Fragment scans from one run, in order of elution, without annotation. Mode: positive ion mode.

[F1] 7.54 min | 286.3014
{"peak_list": [[109.1054,27],[132.0886,27],[140.9597,27],[158.0941,27],[161.0989,27],[191.1744,28],[204.9824,28],[239.1123,34],[284.2953,41],[284.3311,100]]}

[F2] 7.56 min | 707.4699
{"peak_list": [[279.1649,59],[348.2824,53],[360.2515,100],[382.2656,73],[395.2566,62],[445.2334,51],[571.8284,50],[704.4778,66],[705.3950,58],[705.4562,73]]}

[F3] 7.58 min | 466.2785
{"peak_list": [[146.1031,34],[189.1299,28],[196.1212,29],[226.9660,29],[261.1518,28],[283.1783,35],[419.2499,29],[426.4820,37],[430.4702,29],[463.3019,100]]}

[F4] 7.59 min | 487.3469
{"peak_list": [[138.0963,100],[173.1337,70],[179.0205,85],[204.0746,87],[299.1203,70],[310.0795,72],[323.1615,88],[437.3608,70],[460.2380,69],[468.2790,90]]}

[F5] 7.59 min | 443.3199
{"peak_list": [[103.0593,45],[182.1552,30],[246.1458,45],[264.1574,100],[265.1586,47],[380.6894,31],[411.4980,32],[425.2416,29],[440.8936,34],[441.2865,43]]}

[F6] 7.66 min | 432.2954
{"peak_list": [[161.1391,68],[165.0356,75],[224.2241,83],[294.9380,83],[295.1774,83],[376.1583,83],[417.3414,87],[429.2599,100],[429.3256,75],[430.2172,92]]}

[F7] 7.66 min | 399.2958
{"peak_list": [[95.0569,55],[122.0963,58],[174.1535,52],[272.1555,55],[286.3142,57],[323.3289,73],[365.2751,66],[365.7089,100]]}

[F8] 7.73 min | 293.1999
{"peak_list": [[143.0465,100],[144.0506,13],[160.1314,4],[235.2309,5],[263.1017,20],[264.1069,5],[270.9250,4],[275.1977,4],[291.1876,8]]}

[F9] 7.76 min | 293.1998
{"peak_list": [[135.0442,14],[143.0470,100],[144.0485,29],[158.9638,26],[201.0628,14],[226.9509,24],[229.1928,15],[235.1703,14],[291.1579,37],[291.1981,37]]}

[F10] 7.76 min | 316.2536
{"peak_list": [[97.1014,39],[105.0712,100],[122.0940,55],[139.1340,33],[162.1386,40],[177.1701,47],[201.1672,33],[204.1480,33],[237.1309,36],[284.1918,33]]}

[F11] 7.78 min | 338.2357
{"peak_list": [[112.1113,100],[140.1039,60],[140.1339,47],[158.1178,45],[172.9529,39],[224.1411,43],[240.1322,45],[316.1369,40],[330.2882,44],[331.6787,40]]}

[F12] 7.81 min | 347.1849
{"peak_list": [[127.0031,100],[151.0937,80],[229.1963,82],[230.1283,86],[274.9873,88],[303.2143,80],[304.1602,96],[311.2195,100],[330.2702,92],[345.1750,84]]}

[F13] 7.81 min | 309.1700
{"peak_list": [[109.1013,100],[219.0716,79],[227.2029,66],[229.2174,72],[248.0899,71],[266.2296,66],[267.0286,67],[278.1218,64],[307.2206,62]]}

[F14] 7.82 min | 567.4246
{"peak_list": [[127.0771,32],[175.1492,38],[246.1593,33],[303.1653,100],[321.1733,63],[327.2302,40],[425.3029,31],[444.3186,38],[549.4280,53],[553.4389,37]]}

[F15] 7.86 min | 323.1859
{"peak_list": [[107.0877,74],[108.0890,81],[132.0816,81],[138.0375,80],[163.1286,72],[191.1302,100],[253.1118,76],[307.2709,78],[318.1853,78],[321.1389,78]]}

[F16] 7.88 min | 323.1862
{"peak_list": [[107.0856,23],[163.0956,31],[222.1250,31],[249.1094,29],[279.2444,31],[292.6797,28],[310.2191,24],[321.1692,100],[321.2403,32],[321.3209,24]]}

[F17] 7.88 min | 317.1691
{"peak_list": [[97.9664,46],[135.1160,47],[169.0978,57],[194.0664,45],[201.0968,43],[261.1288,49],[279.1281,44],[279.2278,100],[281.1402,44],[315.1075,45]]}

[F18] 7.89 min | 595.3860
{"peak_list": [[105.0705,6],[147.1198,5],[148.0895,6],[301.1983,6],[317.1789,100],[318.1840,33],[333.1494,8],[335.1895,31],[336.1943,13],[580.9068,5]]}

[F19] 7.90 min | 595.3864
{"peak_list": [[209.0871,6],[317.1783,100],[318.1813,17],[335.1886,65],[336.1916,14],[376.2936,8],[407.6705,8],[415.2525,11],[459.1804,17],[590.8793,7]]}

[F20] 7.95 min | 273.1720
{"peak_list": [[109.1012,22],[125.0835,26],[158.9712,20],[194.2023,19],[212.2099,39],[229.2165,46],[230.2173,100],[230.9017,22],[247.2294,19],[251.0421,19]]}

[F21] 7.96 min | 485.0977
{"peak_list": [[117.0732,42],[185.0514,38],[227.1486,45],[235.1281,45],[295.2495,55],[297.0888,38],[329.2361,57],[447.0662,40],[482.2847,100],[483.2834,48]]}

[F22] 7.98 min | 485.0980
{"peak_list": [[133.1001,55],[180.0842,51],[228.1515,46],[235.2010,57],[273.1800,61],[309.1368,48],[358.2378,67],[361.2428,54],[467.7527,69],[482.8168,100]]}

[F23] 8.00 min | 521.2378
{"peak_list": [[145.0988,49],[273.1928,41],[312.1360,40],[321.2172,40],[364.2069,43],[448.2180,50],[477.2649,61],[478.2745,100],[489.2857,42],[503.2392,58]]}

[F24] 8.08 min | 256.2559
{"peak_list": [[95.0823,87],[109.0992,87],[205.0167,90],[207.1711,88],[207.8535,92],[213.8592,81],[231.0531,81],[234.0063,100],[240.2772,87],[241.0553,90]]}

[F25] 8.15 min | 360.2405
{"peak_list": [[137.0524,46],[161.1366,52],[203.0150,44],[234.1590,60],[275.1670,52],[317.1783,70],[328.2717,90],[335.1906,100],[339.7485,50],[349.7373,41]]}

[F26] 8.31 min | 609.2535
{"peak_list": [[475.2178,63],[476.2177,84],[503.2433,97],[505.2518,100],[515.2457,93],[531.2392,86],[549.2402,60],[559.2313,86],[560.2374,61],[563.2628,80]]}

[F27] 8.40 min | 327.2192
{"peak_list": [[202.1677,58],[251.1678,70],[286.3120,100],[287.1924,65],[294.2887,62],[303.2644,62],[325.0919,64],[325.2137,59],[325.2741,94],[325.3518,86]]}

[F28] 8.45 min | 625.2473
{"peak_list": [[465.2289,42],[467.2339,35],[493.2591,26],[494.2625,27],[503.2385,43],[521.2512,32],[538.2556,100],[539.2631,26],[565.2438,41],[607.2581,24]]}

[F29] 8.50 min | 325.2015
{"peak_list": [[140.1643,73],[160.1150,65],[196.1793,61],[210.0859,97],[255.2219,86],[260.1261,72],[264.2513,69],[284.1047,59],[286.3116,100],[294.2865,61]]}

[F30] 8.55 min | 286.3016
{"peak_list": [[97.8617,19],[189.1625,33],[207.1745,28],[219.1383,23],[220.9328,39],[229.2404,19],[243.2332,20],[244.2321,28],[284.2928,100],[284.3317,26]]}

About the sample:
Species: Cyanobacteria
Instrument: maXis
Preparation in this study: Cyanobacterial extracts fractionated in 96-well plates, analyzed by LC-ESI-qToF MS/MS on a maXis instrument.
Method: LC-ESI-qToF MS/MS, maXis
Data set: Cyanobacteria
MassIVE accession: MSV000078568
